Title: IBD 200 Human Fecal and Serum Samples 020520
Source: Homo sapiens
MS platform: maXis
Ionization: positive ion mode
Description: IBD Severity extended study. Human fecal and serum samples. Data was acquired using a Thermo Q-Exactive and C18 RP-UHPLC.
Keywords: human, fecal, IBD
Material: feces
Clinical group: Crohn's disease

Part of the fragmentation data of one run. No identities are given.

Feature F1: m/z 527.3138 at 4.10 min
mz;Abund %
84.079;5.8
87.042;6.0
89.058;52.6
131.068;7.1
133.084;100.0
144.075;75.1
155.096;6.2
166.087;44.2
167.091;7.6
177.111;65.6
178.116;6.5
188.102;40.2
199.091;5.6
210.115;18.1
221.137;6.0
254.143;8.2
263.143;5.6
265.163;7.0
283.172;10.2
353.215;6.6
375.203;5.7
525.282;13.0

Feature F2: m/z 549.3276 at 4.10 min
mz;Abund %
87.043;7.3
89.058;60.0
117.089;5.4
124.079;4.0
131.067;7.1
133.084;100.0
134.088;14.4
144.075;70.3
166.088;79.5
167.092;4.1
175.094;6.8
177.110;57.4
178.114;5.5
188.101;48.3
189.103;5.4
210.115;22.2
221.136;22.7
232.128;9.3
254.141;7.2
265.163;6.2
283.176;7.8
309.189;5.9

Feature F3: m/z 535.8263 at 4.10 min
mz;Abund %
80.052;7.6
87.042;7.9
89.059;43.2
90.063;5.1
102.066;10.5
117.089;4.4
124.079;26.3
131.067;4.5
133.084;100.0
134.085;3.2
146.092;7.1
155.098;16.9
164.103;3.6
175.094;4.5
177.110;49.9
195.122;4.7
199.125;8.6
210.114;3.3
219.118;3.4
221.136;5.6
265.161;4.0
283.175;3.0

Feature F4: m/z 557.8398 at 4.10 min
mz;Abund %
87.042;12.3
89.059;96.6
131.066;12.0
133.084;95.5
144.074;100.0
166.088;89.4
177.110;54.1
188.100;68.0
210.112;28.3
221.136;16.6
232.131;27.5
243.122;11.4
523.279;13.9
549.324;13.1
550.325;17.4
552.487;10.3

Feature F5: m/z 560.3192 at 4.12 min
mz;Abund %
89.059;41.2
133.085;100.0
144.075;24.8
155.098;20.4
166.088;22.1
177.111;50.0
557.302;87.8
557.801;71.1
558.302;28.7

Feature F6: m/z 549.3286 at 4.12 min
mz;Abund %
89.059;67.8
122.062;3.9
133.085;100.0
134.087;9.0
144.075;76.5
166.088;53.8
177.110;54.7
178.113;7.7
188.101;39.8
199.123;3.3
210.113;16.4
221.137;23.3
232.127;9.7
243.123;3.6
254.145;3.8
283.174;7.6
309.185;5.2
349.180;3.8
376.200;3.8
393.210;3.4
435.222;3.5
525.294;4.2

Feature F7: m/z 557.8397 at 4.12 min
mz;Abund %
87.044;7.1
89.058;46.3
102.067;19.9
117.089;6.1
124.080;10.9
133.084;100.0
134.085;7.9
144.074;16.3
146.095;13.7
155.097;15.5
166.088;21.4
175.093;4.1
177.109;45.1
178.113;5.4
188.100;20.0
210.113;5.1
221.137;13.8
232.126;10.6
254.140;6.1
353.217;3.4
430.919;3.5
516.385;3.5

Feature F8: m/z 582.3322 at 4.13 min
mz;Abund %
89.058;30.8
133.085;31.8
144.075;54.5
166.088;39.9
177.108;25.2
188.100;22.9
579.312;100.0
579.816;82.6
580.316;37.5

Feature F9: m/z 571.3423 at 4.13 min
mz;Abund %
87.043;4.3
89.059;56.2
117.088;3.8
122.062;6.7
133.084;100.0
134.088;7.6
144.075;76.5
166.088;74.7
175.094;4.1
177.111;50.8
178.115;4.3
188.101;46.2
210.114;15.7
221.137;14.6
232.128;8.1
243.121;4.0
254.142;3.7
265.163;6.3
276.152;3.9
283.175;7.3
309.190;4.6
569.323;5.0

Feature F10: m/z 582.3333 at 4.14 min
mz;Abund %
89.059;27.7
133.084;44.7
144.075;26.9
166.088;45.4
177.111;16.9
188.101;33.2
579.314;100.0
579.819;46.7
580.318;22.7

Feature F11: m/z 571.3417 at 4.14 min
mz;Abund %
87.044;6.0
89.059;50.5
117.090;8.2
131.069;7.0
133.084;100.0
144.075;87.8
166.088;69.0
167.089;5.2
177.110;58.2
188.101;44.1
210.115;20.5
221.136;23.3
222.139;5.3
232.125;7.3
254.139;8.4
265.161;7.1
309.192;5.7
391.189;4.2
393.208;4.7
437.232;5.2
551.305;4.5
569.309;4.5

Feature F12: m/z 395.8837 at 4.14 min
mz;Abund %
111.040;12.1
130.998;7.1
163.026;13.8
189.040;7.6
218.093;11.8
221.133;8.5
233.068;8.0
251.077;8.7
262.129;10.6
277.097;11.1
278.097;6.9
347.142;7.8
375.114;8.5
391.157;9.1
393.870;100.0
394.204;58.9

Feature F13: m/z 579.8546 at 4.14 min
mz;Abund %
73.063;12.5
89.059;86.6
102.066;13.7
124.078;17.5
133.085;100.0
144.075;32.1
159.097;9.8
166.087;13.3
177.111;36.0
187.110;8.1
188.102;75.6
199.121;19.2
210.113;34.2
215.146;16.9
221.136;15.7
232.128;19.5
254.139;18.3
343.178;11.5
569.308;10.1
571.321;21.8
571.822;9.4
577.333;11.9

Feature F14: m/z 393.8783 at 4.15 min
mz;Abund %
89.059;47.1
152.054;33.1
196.082;54.6
218.094;45.9
233.064;56.4
239.945;33.1
240.119;44.2
251.081;44.8
262.126;100.0
272.059;34.9
277.096;65.1
284.136;36.1
310.916;39.5
321.119;55.8

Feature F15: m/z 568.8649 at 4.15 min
mz;Abund %
89.059;89.0
131.070;7.5
133.084;100.0
134.087;8.3
144.074;61.6
155.097;10.9
166.087;96.7
167.091;6.6
175.092;13.0
177.110;79.2
178.112;8.0
188.100;39.2
199.095;5.3
210.114;15.4
221.136;36.6
232.124;6.7
265.165;6.7
305.155;6.2
309.196;6.7
349.181;5.5
479.242;5.5
567.289;9.7

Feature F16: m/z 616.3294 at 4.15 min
mz;Abund %
261.158;9.4
390.205;24.7
391.206;6.2
568.784;8.8
582.322;100.0
582.823;66.5
583.331;8.9
583.829;10.1
590.302;48.3
590.807;22.8
591.305;17.5
612.831;9.7
613.309;6.0

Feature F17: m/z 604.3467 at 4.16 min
mz;Abund %
89.059;37.9
133.084;35.7
144.076;41.1
166.088;46.2
177.110;23.5
188.103;22.8
210.115;24.2
232.125;16.9
601.327;100.0
601.832;69.9
602.330;31.3

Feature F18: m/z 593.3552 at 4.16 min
mz;Abund %
87.043;5.7
89.059;60.1
117.089;3.7
122.062;6.1
131.069;6.7
133.084;100.0
134.088;5.5
144.076;57.8
166.087;70.3
175.094;3.9
177.110;53.7
178.111;5.3
188.101;47.7
210.115;31.6
221.139;15.6
232.127;22.8
254.140;5.1
265.163;9.7
276.150;5.4
283.174;4.7
375.200;3.8
419.226;4.4

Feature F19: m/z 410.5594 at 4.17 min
mz;Abund %
89.058;7.8
120.046;13.9
133.080;9.0
144.077;12.6
161.062;9.2
174.072;6.9
207.052;11.3
218.097;6.8
233.067;13.4
251.075;13.8
262.121;9.7
277.093;8.6
284.145;7.7
295.935;8.1
341.232;8.2
350.183;9.9
370.881;12.6
408.208;10.1
408.880;100.0

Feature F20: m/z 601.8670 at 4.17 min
mz;Abund %
87.042;7.4
89.058;38.2
133.084;100.0
144.075;65.9
166.087;42.7
177.110;51.5
188.102;81.4
210.115;39.4
221.137;9.3
232.127;14.1
254.139;11.8
283.179;6.1
289.159;6.6
330.911;7.2
504.391;6.7
525.309;9.0
551.662;7.3
579.304;7.1
593.354;7.4
593.831;14.0
594.443;7.7

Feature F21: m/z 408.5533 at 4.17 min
mz;Abund %
86.096;54.0
89.058;54.0
133.081;60.7
143.064;60.7
151.003;48.5
177.111;49.1
189.038;58.3
226.950;36.2
233.069;100.0
240.113;63.2
284.135;40.5
311.965;35.6
321.122;73.6
370.877;60.7

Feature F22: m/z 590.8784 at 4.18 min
mz;Abund %
87.044;8.0
89.058;51.6
117.089;5.8
133.085;100.0
134.088;7.4
144.075;70.8
155.097;5.8
166.088;60.8
175.093;5.6
177.111;52.8
188.102;45.0
210.114;23.7
219.120;5.0
221.138;16.7
232.129;15.4
254.141;9.1
265.164;6.0
276.154;8.3
283.177;9.2
309.189;11.0
331.169;4.6
589.312;12.9

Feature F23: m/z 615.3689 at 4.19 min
mz;Abund %
67.015;4.8
73.064;4.5
89.059;54.0
117.089;4.8
124.080;4.6
133.084;100.0
134.088;8.5
144.075;61.8
145.076;4.6
155.095;3.7
166.088;65.6
175.095;5.6
177.110;39.4
188.101;39.5
210.116;34.5
221.136;22.4
232.127;17.2
254.142;3.9
265.164;5.7
283.174;4.1
309.189;5.2
612.327;4.0

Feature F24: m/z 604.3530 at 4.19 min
mz;Abund %
80.053;7.0
87.043;13.9
89.059;48.1
102.066;13.3
111.074;4.5
124.080;20.0
131.067;5.1
133.084;100.0
134.087;6.2
144.075;4.3
146.090;7.9
155.097;30.3
168.105;4.5
175.096;4.1
177.110;68.4
178.111;5.1
199.125;10.6
221.136;14.9
243.149;5.4
309.190;3.8
601.330;9.5
601.830;5.0

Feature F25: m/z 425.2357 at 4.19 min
mz;Abund %
89.060;7.9
133.083;6.8
142.060;3.0
144.076;8.2
160.046;2.5
177.111;4.3
188.102;4.4
195.057;4.0
196.084;5.1
218.101;9.2
221.135;3.4
233.070;2.8
240.110;6.5
241.104;2.4
262.126;3.7
288.923;2.6
338.693;2.5
360.225;2.4
409.228;2.4
416.210;2.9
419.231;2.4
423.221;100.0

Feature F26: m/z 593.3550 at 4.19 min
mz;Abund %
73.063;5.9
87.044;6.6
89.058;46.9
133.084;100.0
134.086;13.3
144.075;46.4
166.089;49.5
177.110;54.4
178.115;7.2
188.101;55.3
199.091;5.4
210.108;6.7
221.138;22.7
232.126;7.0
309.194;6.3
335.137;5.7
523.275;5.5
554.243;40.8
555.246;6.5
572.261;11.4
591.134;5.7

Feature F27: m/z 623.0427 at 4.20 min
mz;Abund %
89.059;8.2
133.085;20.1
177.111;8.6
331.948;6.7
393.968;21.0
413.975;10.4
415.968;10.6
455.984;13.0
475.993;14.9
477.988;43.5
540.006;100.0
541.011;7.2
558.016;35.1

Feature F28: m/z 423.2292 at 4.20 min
mz;Abund %
89.059;13.3
102.066;3.9
111.042;6.0
124.078;4.3
133.083;16.7
144.076;4.1
177.112;7.7
204.074;2.8
218.092;3.5
233.069;6.5
251.076;3.2
277.095;3.4
284.137;7.5
306.144;3.8
321.127;3.1
331.212;4.5
342.913;3.1
365.148;4.9
420.227;4.4
420.740;16.2
421.229;5.6
423.224;100.0

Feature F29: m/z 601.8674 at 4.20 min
mz;Abund %
80.054;14.3
87.043;7.2
89.059;37.4
90.061;3.6
102.066;20.9
117.090;5.7
124.079;18.6
131.069;10.2
133.085;100.0
142.092;3.4
144.074;3.3
146.092;14.9
155.097;29.2
159.102;4.3
161.112;3.4
175.091;4.8
177.110;47.5
178.113;4.2
199.122;7.5
221.136;17.1
243.151;5.0
353.210;4.1

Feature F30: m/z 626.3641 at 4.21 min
mz;Abund %
87.044;1.4
89.060;15.5
102.068;3.6
124.080;4.6
131.070;2.5
133.086;21.4
144.077;1.5
146.093;2.0
155.099;4.1
175.096;1.5
177.112;11.8
188.103;2.1
199.126;2.2
221.140;4.4
243.151;1.4
265.169;1.4
622.035;1.6
623.040;29.0
623.346;3.2
623.854;1.6
624.041;7.7
626.356;100.0

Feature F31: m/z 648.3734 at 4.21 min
mz;Abund %
89.059;1.3
133.086;2.5
144.078;1.5
166.091;1.9
177.115;0.8
188.104;1.7
210.118;0.7
221.143;0.5
232.133;1.4
554.261;0.5
645.027;0.7
645.363;3.4
645.871;2.5
646.373;1.2
648.370;100.0

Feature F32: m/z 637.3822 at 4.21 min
mz;Abund %
87.045;5.6
89.060;51.1
117.091;4.4
131.069;4.9
133.086;100.0
134.089;8.3
144.077;80.7
166.090;74.2
175.097;8.9
177.113;54.1
188.103;49.0
189.104;5.4
210.117;30.4
211.122;4.2
221.139;16.6
232.130;29.9
254.143;14.5
265.166;7.2
276.159;10.1
309.194;8.1
634.336;5.1
637.378;8.3

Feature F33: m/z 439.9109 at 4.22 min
mz;Abund %
89.060;3.7
133.085;4.6
134.089;1.3
144.077;1.3
147.039;1.4
166.090;1.4
177.112;4.6
196.086;2.3
218.102;1.3
262.123;2.8
277.100;1.5
284.137;1.4
412.930;1.3
437.859;1.7
437.902;61.6
438.236;45.8
438.408;1.4
439.910;100.0

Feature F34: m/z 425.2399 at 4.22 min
mz;Abund %
73.030;9.9
80.055;25.5
89.060;75.7
102.068;24.5
115.076;10.0
124.081;11.6
133.086;100.0
134.089;7.7
144.077;36.4
146.093;5.9
166.090;15.6
168.108;5.9
177.112;56.3
188.102;8.4
190.117;8.3
199.095;8.2
221.137;20.3
303.153;6.3
309.194;6.6
349.187;12.1
393.214;11.4
423.231;37.2

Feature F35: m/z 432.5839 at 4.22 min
mz;Abund %
67.017;9.5
80.054;6.5
89.060;41.2
133.087;100.0
134.090;8.0
137.064;17.4
143.069;7.1
144.077;71.6
152.059;6.2
166.091;27.9
177.113;42.0
188.105;23.4
210.117;10.9
218.099;11.3
221.141;12.5
232.130;17.5
262.127;11.1
283.180;8.6
287.147;8.0
383.199;9.5

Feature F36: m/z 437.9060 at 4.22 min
mz;Abund %
89.060;2.6
120.046;2.3
133.086;17.1
144.079;4.6
177.112;5.2
188.100;1.9
221.136;3.0
262.123;3.0
284.142;3.0
394.011;2.2
402.846;2.3
423.224;3.0
423.895;2.8
437.904;100.0

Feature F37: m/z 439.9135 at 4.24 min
mz;Abund %
73.030;8.0
80.057;5.5
87.046;8.6
89.061;49.4
102.069;17.2
117.091;4.1
124.082;17.6
133.087;61.0
144.079;26.2
146.098;7.2
166.093;16.2
177.113;28.4
180.118;3.8
188.105;9.5
218.107;4.0
221.144;7.2
222.148;4.3
393.217;7.9
437.242;8.6
437.910;68.8
438.245;49.8
439.917;100.0

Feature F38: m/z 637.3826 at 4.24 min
mz;Abund %
89.061;61.2
118.093;7.0
122.066;4.9
131.071;9.3
133.088;79.6
134.095;6.3
144.080;65.6
166.093;100.0
175.098;7.5
177.115;44.5
188.108;36.5
210.121;52.7
221.142;17.4
222.147;6.8
232.136;12.8
254.146;16.3
265.167;5.1
276.165;16.7
283.182;7.2
309.202;6.6
397.257;5.6
569.325;7.0

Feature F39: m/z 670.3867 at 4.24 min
mz;Abund %
89.061;0.7
133.088;3.6
144.079;1.4
166.091;1.7
177.116;1.5
188.110;1.0
210.119;1.3
232.132;1.1
254.147;0.7
622.053;0.6
667.385;2.1
667.897;2.6
668.399;1.0
670.396;100.0

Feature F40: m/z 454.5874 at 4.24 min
mz;Abund %
87.046;2.2
89.061;8.0
120.082;2.1
133.089;12.4
144.079;6.7
166.093;2.2
177.113;3.5
188.108;5.9
221.145;3.9
277.105;2.1
365.158;2.3
417.707;2.1
423.235;4.5
427.225;2.3
451.466;2.2
452.250;2.8
452.698;2.7
452.922;100.0

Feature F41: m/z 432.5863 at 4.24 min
mz;Abund %
58.042;5.4
65.977;3.9
73.031;17.9
80.056;16.8
87.046;8.5
89.061;88.1
102.069;41.0
117.094;7.3
124.083;31.6
126.046;4.7
131.071;4.4
133.088;100.0
134.094;8.1
144.080;6.7
146.098;12.8
166.095;9.6
177.117;34.6
221.148;8.0
283.183;5.6
334.869;3.9
350.186;4.0
365.088;3.8

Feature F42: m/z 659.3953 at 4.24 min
mz;Abund %
87.045;7.4
89.062;54.2
117.094;6.5
133.088;100.0
134.092;4.9
144.079;54.4
166.093;88.4
177.116;62.1
178.118;10.6
188.107;52.5
210.121;49.2
221.144;27.5
232.134;31.5
254.149;25.9
265.170;10.2
276.162;11.1
283.181;6.0
309.197;5.4
481.280;4.0
656.876;4.4
657.373;7.6
659.405;7.5

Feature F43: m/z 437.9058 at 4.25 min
mz;Abund %
58.042;6.8
73.030;18.2
80.057;18.9
89.062;98.4
90.064;5.7
102.069;30.2
111.075;6.0
124.081;18.1
131.075;6.2
133.088;100.0
144.081;25.0
146.097;13.7
155.101;6.5
166.091;11.9
177.116;49.1
178.121;6.0
190.123;5.5
221.142;10.6
331.186;6.2
349.187;6.8
393.219;6.5
437.912;39.3

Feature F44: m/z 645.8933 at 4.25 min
mz;Abund %
87.045;6.2
89.062;58.8
102.069;12.7
111.076;5.0
124.084;15.9
131.075;5.9
133.088;100.0
146.095;9.8
155.101;31.9
166.093;5.5
168.112;6.8
175.102;3.8
177.116;55.6
178.121;4.1
186.116;3.2
199.128;17.2
219.132;5.4
221.142;16.1
232.136;3.3
243.154;7.5
327.216;3.0
644.028;74.3

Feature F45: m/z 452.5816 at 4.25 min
mz;Abund %
89.062;78.8
133.088;100.0
144.080;40.9
177.117;36.7
227.109;10.8
262.133;10.3
277.100;22.4
326.039;10.3
416.226;11.5
419.242;11.4
437.914;34.2

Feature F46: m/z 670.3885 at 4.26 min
mz;Abund %
87.043;1.3
89.060;5.9
102.068;1.2
124.080;1.6
133.086;12.5
134.091;0.9
144.079;1.4
155.101;3.8
166.091;3.0
175.096;1.1
177.113;6.3
188.104;1.2
199.124;1.4
210.120;1.1
221.140;2.7
222.143;0.8
243.152;0.9
309.197;1.1
667.380;2.9
667.882;2.1
668.404;1.1
670.386;100.0

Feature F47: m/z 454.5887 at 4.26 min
mz;Abund %
73.029;7.9
80.056;13.3
87.044;11.7
89.060;53.5
90.064;5.5
102.068;26.5
122.065;5.8
124.081;23.0
133.087;78.8
144.077;49.4
166.090;18.9
177.112;41.6
178.117;11.5
188.105;13.3
210.117;7.3
221.141;10.9
305.165;5.4
349.189;6.3
393.211;8.5
437.241;8.5
438.245;12.0
452.915;100.0

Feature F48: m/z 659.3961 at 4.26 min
mz;Abund %
87.045;8.9
89.060;52.8
133.087;98.2
134.089;7.5
144.077;82.5
155.100;9.2
166.090;98.6
175.095;25.5
177.113;60.4
188.105;100.0
189.106;8.3
210.118;61.6
221.139;29.4
232.133;41.9
254.144;23.1
265.166;13.6
276.160;15.9
309.199;10.6
437.242;8.0
655.858;7.5
656.365;7.8
657.382;11.7

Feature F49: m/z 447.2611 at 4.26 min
mz;Abund %
73.029;12.5
80.055;8.8
87.044;17.9
89.060;91.5
102.068;38.4
111.075;5.9
124.081;30.4
131.068;10.2
133.086;100.0
137.064;6.4
144.078;29.7
146.094;15.6
155.099;16.3
166.092;12.4
177.114;35.0
178.118;6.4
188.105;16.9
196.086;6.9
210.116;6.2
221.138;11.1
232.133;5.6
265.170;4.7

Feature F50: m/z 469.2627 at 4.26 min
mz;Abund %
89.061;3.1
133.085;1.7
144.078;2.8
166.092;1.7
177.113;1.4
277.100;1.1
452.911;0.9
467.257;40.8
469.262;100.0

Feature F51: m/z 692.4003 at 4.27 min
mz;Abund %
89.059;1.7
133.086;2.5
144.076;2.3
166.091;1.6
177.115;1.6
188.105;1.4
210.118;1.0
232.133;1.7
254.143;0.5
681.397;0.8
681.916;0.5
689.394;3.0
689.891;2.3
690.407;1.2
692.400;100.0

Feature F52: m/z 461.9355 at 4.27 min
mz;Abund %
89.060;94.4
133.087;100.0
134.090;8.0
137.063;19.3
143.067;11.8
144.077;78.9
166.091;65.4
174.072;18.5
177.112;76.7
188.103;29.1
210.116;26.1
221.139;29.1
232.131;11.0
254.141;8.8
375.201;9.5

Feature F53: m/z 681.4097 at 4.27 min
mz;Abund %
87.045;4.9
89.060;53.6
117.091;4.8
131.072;5.7
133.086;100.0
134.092;7.2
144.078;61.2
166.091;68.6
177.114;52.6
188.104;52.5
199.129;5.0
210.118;41.5
221.139;15.1
232.131;32.9
254.142;18.8
265.169;5.4
276.161;8.0
287.149;4.8
298.172;8.0
309.194;6.9
320.186;7.0
681.416;6.3

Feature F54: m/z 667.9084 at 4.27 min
mz;Abund %
87.045;4.3
89.061;41.7
102.067;8.2
111.072;6.9
117.092;6.9
124.083;17.7
131.071;8.2
133.087;100.0
134.090;4.6
155.100;18.2
164.102;4.4
168.109;8.2
175.097;7.4
177.113;69.0
190.122;6.0
199.127;16.3
221.140;16.5
232.128;4.8
243.152;6.8
265.167;10.7
622.040;6.3
667.911;6.8

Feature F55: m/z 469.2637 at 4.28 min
mz;Abund %
73.027;5.0
87.043;4.0
89.059;32.2
102.066;10.9
117.092;2.5
122.061;2.9
124.079;10.3
131.068;3.4
133.084;41.2
144.075;18.5
146.091;4.4
166.087;10.5
175.094;2.4
177.110;15.1
178.113;2.5
188.099;3.4
190.120;2.7
221.136;9.9
305.155;2.7
437.238;4.7
467.249;100.0

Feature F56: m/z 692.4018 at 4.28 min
mz;Abund %
87.043;8.3
89.059;44.5
102.066;8.0
117.090;12.3
133.084;100.0
134.087;12.6
146.093;9.1
155.097;18.8
166.088;11.4
175.094;7.5
177.111;80.6
199.125;12.7
221.137;27.6
245.136;5.3
254.138;8.4
265.164;5.2
309.184;6.7
353.207;5.8
689.374;13.1
689.883;17.7
690.385;5.7
690.420;9.4

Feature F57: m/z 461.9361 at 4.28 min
mz;Abund %
73.027;15.2
80.053;19.1
87.043;13.6
89.059;76.0
90.061;5.3
102.066;34.7
111.071;6.1
124.079;33.2
131.067;5.7
133.084;100.0
134.088;8.8
137.063;10.1
144.075;33.2
146.092;4.6
155.096;9.9
166.088;21.9
177.110;48.7
188.102;20.7
210.116;10.0
221.137;17.8
232.127;5.9
265.163;4.7

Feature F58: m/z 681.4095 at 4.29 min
mz;Abund %
89.059;59.5
117.092;10.0
131.069;5.7
133.084;100.0
134.085;9.9
144.076;56.3
166.088;58.0
175.094;6.7
177.110;39.5
179.123;6.2
188.101;46.1
199.095;7.6
210.117;27.0
221.138;13.8
232.128;24.9
243.122;6.5
254.139;18.5
276.153;9.3
309.190;6.2
416.227;5.2
481.264;7.9
677.875;9.3

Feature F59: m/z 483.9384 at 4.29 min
mz;Abund %
89.057;3.1
133.083;7.0
144.074;3.3
166.087;5.2
177.111;2.1
188.102;3.8
221.136;3.5
467.248;2.2
481.924;100.0
482.258;72.4

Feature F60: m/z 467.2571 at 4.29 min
mz;Abund %
73.029;7.8
80.054;13.5
87.044;7.3
89.059;81.2
102.066;24.0
124.079;25.4
131.069;10.1
133.084;100.0
144.074;45.6
146.091;12.3
166.087;14.8
168.106;10.7
177.110;41.3
188.100;13.2
210.117;6.2
221.136;17.6
305.151;7.0
349.184;6.8
393.208;10.3
419.226;5.7
437.236;11.1
464.256;10.9
